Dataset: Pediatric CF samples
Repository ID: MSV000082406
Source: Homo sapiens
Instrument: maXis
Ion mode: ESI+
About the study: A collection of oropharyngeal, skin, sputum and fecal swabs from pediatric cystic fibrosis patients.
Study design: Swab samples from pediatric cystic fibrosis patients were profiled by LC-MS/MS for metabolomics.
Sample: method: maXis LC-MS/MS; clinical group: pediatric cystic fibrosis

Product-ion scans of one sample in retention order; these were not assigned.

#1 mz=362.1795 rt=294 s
105.029 999
163.072 531
155.067 415
173.076 334
217.104 202
111.040 196
215.020 145
106.034 125
160.988 89
113.054 75
77.033 58
345.152 44
107.032 42
131.082 42
137.055 41
163.156 39
158.105 38
225.980 37
87.906 35
113.087 34
160.118 32
189.081 32

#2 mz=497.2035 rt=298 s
261.107 999
259.090 469
262.112 106
437.173 94
260.097 70
377.155 56
497.202 50
157.096 25
105.030 25
317.129 20
438.174 19
335.327 18
351.195 17
175.118 17
178.042 16
301.142 16
213.159 15
125.095 15
378.165 15
181.181 15
160.035 15
117.065 14

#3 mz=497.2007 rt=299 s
261.106 999
259.090 440
437.177 334
497.202 244
262.111 219
377.159 135
260.095 84
133.097 76
175.109 67
158.101 66
95.048 60
369.189 60
438.180 60
317.129 58
373.075 56
117.071 45
149.097 44
378.158 44
164.913 42
314.268 42
297.140 42
214.089 41

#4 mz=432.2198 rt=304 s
150.051 999
149.057 450
132.040 204
106.058 151
235.126 121
151.054 116
133.097 104
377.228 91
107.080 86
385.090 78
196.070 73
176.107 72
231.174 72
143.080 64
195.093 64
107.041 63
197.015 63
215.067 63
114.061 62
393.199 62
129.068 61
193.088 61

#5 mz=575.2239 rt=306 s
337.103 999
261.107 334
259.091 269
365.134 258
338.105 216
262.110 62
366.137 59
260.092 58
339.109 45
233.079 24
263.163 18
573.369 18
261.163 17
263.128 16
335.186 14
376.077 12
176.099 12
517.329 11
365.184 11
215.015 11
367.136 11
495.305 11

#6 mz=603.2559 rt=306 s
365.135 999
366.137 151
261.108 138
259.090 69
263.163 39
337.101 35
260.090 32
289.136 30
180.100 29
367.142 28
337.068 25
338.102 24
301.159 24
149.097 24
483.493 22
243.096 21
303.167 21
365.204 21
447.154 21
287.171 20
84.074 19
351.052 19

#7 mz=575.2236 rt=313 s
337.102 999
261.106 434
365.133 348
338.106 137
366.139 90
262.111 90
149.058 28
345.238 26
504.308 25
259.099 21
260.098 21
233.081 20
339.095 19
143.082 17
105.026 16
400.130 15
573.364 15
201.134 14
183.053 13
279.118 13
169.085 13
306.881 13

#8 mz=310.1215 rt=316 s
166.954 999
116.012 829
118.028 298
100.016 292
167.957 103
160.982 93
71.047 92
211.072 83
101.019 80
95.063 77
171.093 76
225.075 75
184.963 74
153.128 73
216.065 73
119.084 72
91.051 71
192.139 71
120.025 68
197.006 67
123.071 66
285.106 65

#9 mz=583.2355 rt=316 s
523.209 999
583.238 782
403.169 543
463.195 340
267.155 151
524.219 150
201.126 131
405.180 115
184.128 98
404.164 96
332.101 90
205.118 86
452.048 83
126.028 82
143.078 80
525.224 80
173.079 75
545.222 73
283.154 72
269.136 70
223.115 68
307.156 68

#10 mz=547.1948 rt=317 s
337.103 999
338.104 189
233.075 158
339.106 35
339.168 23
217.105 20
465.275 20
234.081 19
202.129 18
120.074 17
334.101 16
507.307 16
225.079 16
279.111 16
325.009 16
195.040 15
324.086 15
365.126 15
140.033 14
230.085 14
526.106 14
177.036 14

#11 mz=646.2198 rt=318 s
149.057 999
332.102 887
337.102 669
177.026 451
338.100 184
182.125 173
334.095 124
507.138 115
150.061 101
365.139 99
333.104 97
201.123 96
107.081 91
337.144 91
307.154 87
133.102 87
218.150 87
420.253 87
140.012 84
253.158 84
372.084 80
332.151 79

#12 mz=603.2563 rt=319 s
365.134 999
366.137 282
261.109 229
367.111 119
337.097 61
289.147 54
338.113 52
601.355 39
112.047 35
291.154 32
263.160 31
292.161 31
393.214 30
326.070 30
141.047 30
109.096 29
365.200 29
160.987 28
315.167 26
314.263 26
151.110 26
215.021 25

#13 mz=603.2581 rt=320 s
365.133 999
366.135 261
337.101 223
261.107 204
289.143 52
262.108 48
121.060 46
179.106 41
341.946 38
583.245 38
335.185 38
476.216 38
367.154 36
202.126 35
395.985 35
248.977 35
292.162 33
345.170 33
337.056 33
307.085 32
538.038 32
320.161 31

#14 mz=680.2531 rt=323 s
365.133 999
337.103 470
366.138 219
338.103 82
367.142 46
243.094 25
339.108 18

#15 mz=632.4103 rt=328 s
355.260 999
373.272 378
356.264 215
465.250 107
374.272 107
428.266 76
623.404 71
437.276 71
447.241 69
623.903 64
632.414 63
483.257 48
428.772 44
410.253 41
419.764 37
357.267 36
337.249 35
427.760 35
401.254 34
466.247 33
419.256 32
605.401 30

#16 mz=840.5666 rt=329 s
431.275 999
432.279 259
449.287 107
373.270 66
356.263 54
355.262 54
374.274 53
433.278 46
450.291 40
429.257 37
840.570 35
375.278 27
430.262 24
427.322 17
357.269 15
428.326 14
135.079 12
465.247 11
435.227 10

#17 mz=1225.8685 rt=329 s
817.579 999
373.272 407
818.578 344
374.277 119
799.566 117
355.262 75
391.279 71
819.598 54
151.069 52
815.442 47
207.066 43
431.282 42
375.287 41
429.270 39
321.208 39
876.544 39
754.393 38
764.565 38
680.396 38
791.507 38
365.126 35
392.292 34

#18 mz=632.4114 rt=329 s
355.261 999
373.274 294
337.101 244
401.252 182
356.269 172
437.263 157
365.132 119
483.264 104
410.758 97
353.097 86
427.749 79
337.258 76
349.198 70
317.199 67
392.282 67
574.236 66
605.391 64
374.270 63
410.269 58
317.177 57
465.252 57
261.103 56

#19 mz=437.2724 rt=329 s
355.258 999
356.263 237
429.232 159
199.145 139
411.263 131
95.049 100
435.260 100
373.273 94
227.161 88
195.100 82
247.133 81
245.156 78
357.262 75
385.237 75
169.090 72
227.116 72
344.225 72
149.019 71
137.062 71
435.231 71
410.755 69
409.819 68

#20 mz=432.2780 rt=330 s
432.278 999
430.270 242
149.054 197
145.101 190
187.073 166
387.243 148
396.235 144
121.023 129
144.057 125
187.142 118
213.165 117
138.029 116
285.901 111
278.161 107
192.875 106
97.100 105
215.027 104
197.013 101
288.104 101
335.218 99
236.027 94
416.079 94

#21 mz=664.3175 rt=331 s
353.097 999
337.103 551
354.098 101
338.105 62
149.055 59
227.138 57
287.161 42
165.048 30
185.131 23
169.099 21
228.143 16
331.153 13
355.263 12
166.056 12
335.216 11
199.111 10

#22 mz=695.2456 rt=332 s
353.096 999
365.136 931
366.136 175
354.100 129
337.103 99
355.105 47
381.124 43
367.126 34
226.070 18
355.277 17
487.259 17
123.080 17
213.067 16
249.169 16
287.090 15
423.763 15
203.102 15
280.130 15
294.114 15
439.229 15
378.235 14
436.266 14

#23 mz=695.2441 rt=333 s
353.096 999
365.134 904
366.137 225
337.103 152
381.122 138
354.103 104
367.109 52
233.075 43
119.145 40
261.110 39
217.148 39
89.071 34
351.168 34
338.103 34
233.158 33
177.112 33
384.194 31
471.252 30
319.104 30
197.070 30
273.148 30
317.064 29

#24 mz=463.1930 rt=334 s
463.192 999
347.108 238
348.108 150
233.077 89
347.001 72
294.165 60
331.179 51
175.069 50
315.092 48
161.053 46
273.106 45
302.177 45
135.118 45
333.210 44
164.082 44
222.093 44
217.091 43
413.210 40
149.014 40
153.122 40
263.109 39
303.236 39

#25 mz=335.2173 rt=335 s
105.028 999
149.056 821
106.033 509
150.056 331
333.241 290
335.214 266
151.062 191
122.027 139
134.103 93
199.145 86
123.061 82
141.072 82
215.019 82
249.097 80
261.039 78
212.921 77
138.023 73
197.008 72
152.064 71
93.066 70
121.983 70
312.058 70

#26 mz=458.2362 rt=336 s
149.057 999
163.074 204
193.082 197
193.115 153
150.063 147
205.157 131
105.029 129
338.111 109
261.101 103
187.142 96
356.887 96
149.011 94
101.053 93
159.072 93
283.775 93
106.040 92
288.108 92
285.057 90
245.159 87
255.099 87
259.049 87
321.078 87

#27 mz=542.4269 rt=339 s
539.211 999
540.215 396
189.124 115
460.350 79
367.139 75
238.065 74
236.142 67
197.092 64
248.086 64
105.030 63
233.116 63
365.133 59
347.129 57
459.346 56
123.107 55
442.349 55
140.022 54
357.273 54
205.120 51
378.151 51
343.032 50
230.244 49

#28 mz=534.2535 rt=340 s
173.077 999
155.065 351
517.226 161
345.150 87
217.100 69
173.051 59
518.235 59
389.187 43
111.039 41
127.068 38
174.080 33
219.052 31
149.055 31
346.160 30
327.142 30
383.323 29
374.280 28
175.082 27
162.090 25
199.092 25
129.049 23
409.181 22

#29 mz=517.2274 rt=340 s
269.134 999
173.077 153
270.136 127
155.067 93
217.106 20
345.152 18
174.077 16
271.145 15
111.039 15
129.051 11

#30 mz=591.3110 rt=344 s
180.099 999
277.172 831
337.102 550
301.150 300
468.249 284
343.164 284
365.134 210
303.171 195
229.142 141
278.179 134
122.054 113
141.098 110
385.193 106
277.130 105
466.221 103
345.167 102
344.175 100
231.147 96
353.192 96
235.051 84
458.138 84
489.109 83
